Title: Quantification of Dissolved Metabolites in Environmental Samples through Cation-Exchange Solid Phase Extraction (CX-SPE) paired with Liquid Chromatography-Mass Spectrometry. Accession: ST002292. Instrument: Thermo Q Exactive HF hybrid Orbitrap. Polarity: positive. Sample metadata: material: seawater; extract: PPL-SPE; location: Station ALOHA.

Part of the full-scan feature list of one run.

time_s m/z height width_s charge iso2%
26 164.067 2.2e4 16 - -
27 119.086 2.0e4 14 - -
28 399.972 2.2e4 26 - -
29 288.144 2.3e4 5 - -
29 204.124 1.8e4 8 - -
31 398.994 1.8e4 14 - -
32 93.041 1.7e5 680 - -
33 371.092 3.4e4 72 - -
33 162.009 7.7e4 125 - -
33 226.108 2.0e4 52 - -
33 410.374 1.8e4 17 - -
34 212.033 1.3e5 82 - -
34 397.974 4.5e4 85 - -
34 372.961 2.6e4 74 - -
34 371.327 2.5e4 76 - -
34 136.112 2.2e4 9 - -
34 135.102 2.1e4 43 - -
34 135.032 2.0e4 25 - -
34 314.018 1.9e4 41 - -
34 717.127 1.7e4 15 - -
35 158.097 4.5e4 47 - -
35 126.077 4.4e4 9 - -
35 227.139 2.7e4 83 - -
35 227.184 2.5e4 56 - -
35 286.201 2.0e4 7 - -
35 381.110 1.8e4 8 - -
36 112.062 9.5e4 15 - -
36 119.069 9.2e4 69 - -
36 96.056 7.7e4 17 - -
36 120.056 4.9e4 8 - -
36 148.112 4.6e4 8 - -
36 120.081 4.1e4 16 - -
36 144.081 4.0e4 12 - -
36 134.097 3.5e4 18 - -
36 615.261 2.9e4 83 - -
36 467.147 2.7e4 76 - -
36 220.170 2.6e4 41 - -
36 289.176 2.2e4 25 - -
36 95.050 2.2e4 22 - -
36 105.070 2.0e4 15 - -
